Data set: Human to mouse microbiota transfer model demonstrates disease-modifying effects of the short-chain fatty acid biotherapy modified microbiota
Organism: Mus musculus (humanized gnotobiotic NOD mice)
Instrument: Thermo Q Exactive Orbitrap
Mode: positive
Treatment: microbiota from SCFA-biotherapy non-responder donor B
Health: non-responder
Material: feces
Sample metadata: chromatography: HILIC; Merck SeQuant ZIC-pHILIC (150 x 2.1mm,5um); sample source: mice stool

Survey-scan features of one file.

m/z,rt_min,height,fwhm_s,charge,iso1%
665.826,9.36,3.8e6,22,2,69
354.202,9.36,2.2e6,20,-,-
110.060,9.36,1.5e6,27,-,-
158.118,9.36,1.5e6,30,-,-
267.121,9.36,1.5e6,23,-,-
707.356,9.36,1.4e6,16,-,-
218.082,9.36,1.3e6,21,-,-
262.080,9.36,1.3e6,18,-,-
348.164,9.36,1.1e6,15,-,-
306.119,9.37,4.1e6,82,-,-
111.044,9.37,3.6e6,26,-,-
241.071,9.37,2.3e6,23,-,-
276.159,9.37,2.2e6,14,-,-
293.112,9.37,2.0e6,24,-,-
334.129,9.37,1.8e6,20,-,-
175.108,9.37,1.7e6,20,-,-
215.082,9.37,1.4e6,25,-,-
276.145,9.39,5.8e6,33,-,-
262.166,9.39,3.1e6,14,-,-
252.108,9.39,2.6e6,30,-,-
313.090,9.39,2.2e6,30,-,-
347.157,9.39,2.2e6,45,-,-
385.172,9.39,1.2e6,20,-,-
332.134,9.40,3.2e6,53,-,-
255.146,9.42,3.4e6,25,-,-
162.076,9.42,2.9e6,31,-,-
334.093,9.42,2.0e6,16,-,-
666.828,9.42,1.6e6,19,-,-
126.066,9.42,1.3e6,33,-,-
188.038,9.42,1.3e6,12,-,-
252.123,9.43,2.3e6,39,-,-
433.134,9.43,1.2e6,36,-,-
231.134,9.45,1.6e6,43,-,-
303.135,9.45,1.3e6,24,-,-
175.081,9.45,1.2e6,35,-,-
233.092,9.45,1.1e6,26,-,-
264.110,9.46,2.4e6,28,-,-
269.098,9.46,1.7e6,14,-,-
186.113,9.46,1.5e6,18,-,-
403.173,9.46,1.1e6,41,-,-
187.072,9.46,1.1e6,19,-,-
247.082,9.48,2.2e6,29,-,-
174.023,9.48,1.7e6,18,-,-
169.050,9.48,1.5e6,25,-,-
228.086,9.49,5.3e6,62,-,-
224.103,9.49,3.0e6,18,-,-
295.104,9.49,1.7e6,29,-,-
245.150,9.49,1.6e6,19,-,-
396.191,9.49,1.4e6,22,-,-
196.084,9.49,1.2e6,20,-,-
225.124,9.51,3.2e6,14,-,-
254.124,9.51,2.4e6,45,-,-
244.081,9.51,1.7e6,46,-,-
355.187,9.51,1.5e6,22,-,-
215.125,9.51,1.4e6,11,-,-
326.159,9.51,1.2e6,21,-,-
152.071,9.52,4.0e6,25,-,-
233.066,9.52,1.9e6,13,-,-
341.134,9.52,1.5e6,71,-,-
360.129,9.52,1.1e6,61,-,-
387.176,9.54,4.1e6,41,1,19
359.266,9.54,1.9e6,40,-,-
394.162,9.54,1.9e6,15,-,-
213.124,9.55,4.9e6,18,-,-
112.039,9.55,4.2e6,12,-,-
229.155,9.55,2.6e6,18,-,-
288.125,9.55,2.3e6,24,-,-
386.144,9.55,1.6e6,94,-,-
315.105,9.55,1.5e6,61,-,-
277.140,9.55,1.4e6,16,-,-
364.138,9.55,1.2e6,22,-,-
427.172,9.55,1.1e6,34,-,-
243.097,9.55,1.1e6,21,-,-
352.140,9.57,1.9e6,21,-,-
292.140,9.58,4.7e6,104,-,-
201.088,9.58,3.0e6,15,-,-
250.129,9.58,2.6e6,28,-,-
201.076,9.58,1.1e6,22,-,-
235.108,9.60,1.8e6,29,-,-
481.303,9.60,1.3e6,18,-,-
391.188,9.60,1.2e6,24,-,-
390.188,9.62,2.8e6,18,-,-
374.205,9.62,1.2e6,28,-,-
205.119,9.63,3.9e6,28,-,-
436.184,9.63,2.8e6,19,-,-
141.066,9.63,2.7e6,34,-,-
345.166,9.63,1.7e6,34,-,-
310.114,9.63,1.4e6,40,-,-
364.160,9.63,1.4e6,65,-,-
400.160,9.65,2.6e6,58,-,-
166.050,9.65,1.3e6,36,-,-
367.150,9.65,1.2e6,41,-,-
258.134,9.66,4.5e6,25,-,-
294.180,9.66,2.6e6,17,-,-
238.083,9.66,2.6e6,16,-,-
310.151,9.66,2.1e6,29,-,-
164.092,9.66,1.2e6,31,-,-
395.182,9.66,1.1e6,13,-,-
247.108,9.68,4.3e6,17,-,-
351.155,9.68,1.5e6,27,-,-
278.064,9.68,1.3e6,17,-,-
309.145,9.69,3.3e6,19,-,-
416.155,9.69,3.0e6,38,-,-
250.108,9.69,2.2e6,17,-,-
238.071,9.69,2.2e6,14,-,-
282.097,9.69,1.8e6,46,-,-
100.039,9.69,1.7e6,14,-,-
249.086,9.69,1.5e6,37,-,-
362.181,9.69,1.4e6,34,-,-
181.098,9.69,1.1e6,12,-,-
241.082,9.69,1.1e6,35,-,-
212.104,9.71,1.9e6,23,-,-
286.092,9.71,1.6e6,55,-,-
382.150,9.71,1.2e6,16,-,-
325.177,9.71,1.2e6,25,-,-
246.145,9.72,5.1e6,35,-,-
266.114,9.72,3.6e6,20,-,-
217.072,9.72,2.5e6,25,-,-
280.118,9.72,1.3e6,64,-,-
421.161,9.72,1.3e6,26,-,-
239.114,9.74,3.5e6,18,-,-
264.145,9.74,2.9e6,21,-,-
244.130,9.74,2.5e6,24,-,-
354.167,9.74,1.4e6,9,-,-
253.130,9.74,1.2e6,17,-,-
210.113,9.75,2.5e6,22,-,-
311.123,9.75,2.5e6,26,-,-
330.214,9.75,2.0e6,17,-,-
239.103,9.75,2.0e6,25,-,-
177.066,9.75,1.8e6,20,-,-
168.077,9.75,1.6e6,15,-,-
322.150,9.75,1.1e6,23,-,-
228.123,9.77,2.1e6,31,-,-
377.135,9.78,1.4e6,33,-,-
418.172,9.78,1.3e6,52,-,-
535.273,9.78,1.2e6,18,-,-
138.055,9.80,2.7e6,17,-,-
344.183,9.80,1.5e6,24,-,-
336.129,9.81,2.9e6,29,-,-
318.119,9.81,1.6e6,27,-,-
352.160,9.81,1.6e6,27,-,-
404.155,9.81,1.4e6,105,-,-
410.158,9.81,1.3e6,25,-,-
231.097,9.81,1.1e6,46,-,-
166.101,9.83,1.7e6,4,-,-
441.188,9.83,1.1e6,6,-,-
320.134,9.84,3.2e6,26,-,-
166.060,9.84,2.0e6,12,-,-
202.072,9.84,1.8e6,31,-,-
439.173,9.84,1.4e6,17,-,-
353.155,9.84,1.2e6,17,-,-
373.161,9.84,1.2e6,22,-,-
430.170,9.84,1.2e6,33,-,-
253.093,9.86,5.7e6,24,-,-
248.150,9.86,4.7e6,26,-,-
154.098,9.86,4.2e6,19,-,-
154.087,9.86,3.1e6,15,-,-
167.038,9.86,3.0e6,32,-,-
149.060,9.86,2.3e6,17,-,-
164.075,9.86,2.1e6,13,-,-
309.107,9.86,1.9e6,30,-,-
148.061,9.86,1.9e6,13,-,-
333.142,9.86,1.4e6,73,-,-
323.161,9.86,1.2e6,32,-,-
472.181,9.86,1.1e6,17,-,-
246.098,9.87,4.2e6,69,-,-
237.160,9.87,2.7e6,25,-,-
222.079,9.87,2.5e6,23,-,-
444.187,9.87,2.2e6,16,-,-
267.097,9.87,1.9e6,16,-,-
358.112,9.87,1.7e6,33,-,-
375.177,9.87,1.6e6,45,-,-
183.077,9.87,1.6e6,31,-,-
166.067,9.87,1.5e6,5,-,-
359.182,9.87,1.5e6,12,-,-
379.150,9.87,1.4e6,13,-,-
269.150,9.87,1.4e6,17,-,-
445.190,9.87,1.3e6,21,-,-
626.325,9.87,1.2e6,13,-,-
253.118,9.89,3.3e6,34,-,-
305.171,9.89,2.4e6,18,-,-
281.186,9.89,1.5e6,22,-,-
329.134,9.89,1.5e6,44,-,-
243.107,9.89,1.4e6,30,-,-
300.107,9.89,1.3e6,80,-,-
414.139,9.90,3.2e6,25,-,-
103.054,9.90,2.8e6,16,-,-
171.113,9.90,2.3e6,229,-,-
240.109,9.90,1.5e6,35,-,-
402.176,9.90,1.4e6,16,-,-
346.150,9.90,1.4e6,63,-,-
396.129,9.90,1.1e6,24,-,-
363.155,9.90,1.1e6,33,-,-
129.105,9.92,3.9e6,13,-,-
392.182,9.92,3.4e6,17,1,31
131.049,9.92,2.1e6,14,-,-
280.105,9.92,1.8e6,22,-,-
358.162,9.92,1.6e6,18,-,-
218.122,9.92,1.6e6,18,-,-
161.093,9.92,1.2e6,6,-,-
421.307,9.92,1.1e6,17,-,-
468.260,9.93,2.5e6,11,-,-
625.823,9.93,2.0e6,19,-,-
383.181,9.93,1.8e6,29,-,-
317.135,9.93,1.4e6,33,-,-
332.171,9.93,1.4e6,12,-,-
118.065,9.95,2.1e6,16,-,-
381.166,9.95,1.9e6,30,-,-
837.889,9.95,1.7e6,12,-,-
207.080,9.95,1.1e6,27,-,-
270.110,9.96,3.1e6,18,-,-
148.112,9.96,2.8e6,16,-,-
311.160,9.96,2.4e6,26,-,-
214.119,9.96,2.1e6,35,-,-
190.098,9.96,2.0e6,14,-,-
378.118,9.96,2.0e6,66,-,-
455.117,9.96,1.9e6,16,-,-
357.166,9.96,1.5e6,71,-,-
371.145,9.96,1.5e6,41,-,-
257.125,9.96,1.1e6,14,-,-
126.066,9.98,3.0e6,15,-,-
167.083,9.98,2.9e6,15,-,-
219.114,9.98,2.4e6,12,-,-
208.083,9.98,1.9e6,18,-,-
338.144,9.98,1.8e6,28,-,-
358.163,9.99,2.2e6,33,-,-
331.150,9.99,1.7e6,114,-,-
193.098,9.99,1.2e6,15,-,-
206.066,10.01,5.2e6,12,-,-
198.113,10.01,1.6e6,51,-,-
838.390,10.02,1.5e6,21,-,-
450.161,10.04,4.6e6,18,-,-
426.224,10.04,3.2e6,21,-,-
458.215,10.04,1.5e6,13,-,-
199.108,10.04,1.5e6,35,-,-
542.342,10.05,1.5e6,39,-,-
145.050,10.05,1.1e6,27,-,-
319.150,10.07,1.7e6,54,-,-
230.994,10.07,1.6e6,15,-,-
129.055,10.07,1.5e6,18,-,-
257.150,10.07,1.3e6,33,-,-
575.299,10.08,1.7e6,8,-,-
257.139,10.08,1.3e6,21,-,-
201.096,10.10,2.2e6,18,-,-
329.147,10.10,1.7e6,13,-,-
367.163,10.10,1.5e6,19,-,-
321.144,10.10,1.1e6,23,-,-
238.094,10.12,4.3e6,17,-,-
380.133,10.12,2.9e6,30,-,-
272.125,10.12,2.7e6,15,-,-
224.114,10.12,2.7e6,20,-,-
485.251,10.12,2.3e6,14,-,-
335.145,10.12,2.0e6,22,-,-
300.157,10.12,1.6e6,15,-,-
397.170,10.12,1.2e6,8,-,-
304.166,10.13,3.6e6,17,-,-
284.124,10.13,1.9e6,18,-,-
266.124,10.13,1.7e6,25,-,-
395.182,10.13,1.4e6,16,-,-
389.240,10.13,1.4e6,33,-,-
243.087,10.15,4.5e6,24,-,-
307.132,10.15,3.9e6,14,-,-
204.120,10.15,3.6e6,13,-,-
200.129,10.15,1.6e6,24,-,-
203.144,10.16,3.3e6,38,-,-
160.061,10.16,2.4e6,16,-,-
204.050,10.16,2.4e6,16,-,-
294.119,10.16,1.7e6,35,-,-
452.166,10.16,1.5e6,24,-,-
279.134,10.16,1.4e6,65,-,-
201.077,10.16,1.3e6,22,-,-
300.128,10.16,1.2e6,10,-,-
285.144,10.18,1.2e6,34,-,-
175.079,10.18,1.2e6,15,-,-
114.066,10.19,5.0e6,16,-,-
195.088,10.19,2.0e6,15,-,-
335.096,10.19,1.2e6,15,-,-
159.117,10.19,1.1e6,43,-,-
486.255,10.19,1.1e6,13,-,-
362.107,10.19,1.1e6,7,-,-
541.340,10.21,3.9e6,52,-,-
306.155,10.21,3.4e6,23,-,-
337.139,10.21,3.3e6,33,-,-
285.170,10.21,2.6e6,34,-,-
221.154,10.21,1.8e6,22,-,-
231.117,10.21,1.7e6,28,-,-
253.155,10.21,1.6e6,32,-,-
250.081,10.21,1.3e6,8,-,-
279.171,10.21,1.1e6,16,-,-
406.183,10.22,3.9e6,29,-,-
431.178,10.22,2.4e6,10,-,-
222.088,10.22,2.4e6,27,-,-
350.182,10.22,1.4e6,22,-,-
361.161,10.22,1.2e6,9,-,-
216.134,10.22,1.2e6,25,-,-
294.096,10.24,2.2e6,42,-,-
226.119,10.24,2.1e6,15,-,-
249.148,10.24,1.3e6,27,-,-
244.130,10.25,3.3e6,16,-,-
197.101,10.25,1.9e6,9,-,-
299.160,10.25,1.7e6,66,-,-
224.128,10.25,1.6e6,15,-,-
110.060,10.25,1.4e6,19,-,-
323.143,10.25,1.2e6,26,-,-
128.954,10.25,1.1e6,16,-,-
284.137,10.27,5.3e6,14,-,-
214.108,10.27,4.8e6,14,-,-
275.197,10.27,4.0e6,13,-,-
218.093,10.27,2.9e6,17,-,-
228.074,10.27,2.9e6,35,-,-
455.189,10.27,2.2e6,10,-,-
233.066,10.27,2.0e6,15,-,-
453.160,10.27,1.8e6,13,-,-
430.180,10.27,1.3e6,12,-,-
454.195,10.27,1.2e6,14,-,-
383.145,10.27,1.2e6,21,-,-
258.145,10.28,2.5e6,27,-,-
375.176,10.28,2.3e6,17,-,-
184.108,10.28,1.5e6,15,-,-
219.087,10.28,1.5e6,25,-,-
291.156,10.28,1.3e6,46,-,-
348.129,10.28,1.3e6,46,-,-
465.198,10.30,1.9e6,20,-,-
206.045,10.30,1.8e6,16,-,-
407.183,10.30,1.7e6,25,-,-
330.154,10.30,1.7e6,15,-,-
377.102,10.30,1.6e6,12,-,-
180.066,10.30,1.2e6,27,-,-
172.061,10.30,1.1e6,45,-,-
178.061,10.31,4.2e6,14,-,-
220.118,10.31,4.0e6,61,-,-
274.093,10.31,3.0e6,48,-,-
283.129,10.31,3.0e6,17,-,-
266.186,10.31,1.8e6,26,-,-
205.071,10.31,1.4e6,47,-,-
151.097,10.31,1.2e6,18,-,-
204.061,10.33,5.7e6,14,-,-
204.013,10.33,2.3e6,15,-,-
447.216,10.33,1.8e6,16,-,-
199.072,10.33,1.5e6,18,-,-
310.149,10.33,1.2e6,15,-,-
312.144,10.33,1.1e6,15,-,-
382.149,10.33,1.1e6,15,-,-
304.102,10.33,1.1e6,7,-,-
263.064,10.34,1.6e6,10,-,-
328.124,10.34,1.5e6,13,-,-
389.203,10.34,1.2e6,10,-,-
497.176,10.34,1.1e6,13,-,-
115.087,10.36,4.0e6,14,-,-
167.599,10.36,2.5e6,15,-,-
304.120,10.36,2.0e6,12,-,-
174.015,10.36,1.2e6,12,-,-
174.030,10.36,1.1e6,9,-,-
277.091,10.36,1.1e6,22,-,-
277.140,10.37,5.8e6,29,-,-
212.104,10.37,2.9e6,12,-,-
219.098,10.37,2.8e6,24,-,-
196.005,10.37,2.5e6,12,-,-
218.049,10.37,1.8e6,27,-,-
188.082,10.37,1.6e6,20,-,-
399.084,10.37,1.4e6,14,-,-
255.145,10.39,5.2e6,15,-,-
204.161,10.39,2.3e6,10,-,-
255.107,10.39,2.0e6,31,-,-
225.077,10.39,1.2e6,29,-,-
318.167,10.40,4.0e6,14,1,24
309.144,10.40,3.2e6,23,-,-
241.119,10.40,2.2e6,38,-,-
221.093,10.40,1.7e6,38,-,-
308.114,10.40,1.4e6,10,-,-
415.175,10.40,1.4e6,13,-,-
387.108,10.40,1.3e6,10,-,-
141.114,10.40,1.3e6,91,-,-
178.108,10.40,1.1e6,5,-,-
614.171,10.40,1.1e6,12,-,-
281.186,10.42,3.0e6,21,-,-
305.117,10.42,2.6e6,14,-,-
323.124,10.42,2.6e6,30,-,-
353.154,10.42,1.6e6,27,-,-
132.090,10.42,1.3e6,13,-,-
289.118,10.42,1.2e6,15,-,-
239.114,10.42,1.2e6,23,-,-
318.118,10.42,1.2e6,48,-,-
273.117,10.43,2.6e6,25,-,-
401.166,10.43,1.4e6,30,-,-
256.093,10.43,1.1e6,12,-,-
132.119,10.45,1.9e6,11,-,-
209.129,10.45,1.6e6,44,-,-
334.191,10.45,1.5e6,15,-,-
234.134,10.45,1.4e6,22,-,-
132.084,10.46,2.6e6,7,-,-
250.073,10.46,1.6e6,22,-,-
300.127,10.46,1.5e6,18,-,-
334.149,10.46,1.2e6,11,-,-
390.177,10.46,1.2e6,17,-,-
366.166,10.48,5.2e6,14,-,-
434.275,10.48,2.7e6,13,-,-
243.656,10.48,2.3e6,12,-,-
475.193,10.48,2.3e6,19,-,-
232.130,10.48,2.1e6,58,-,-
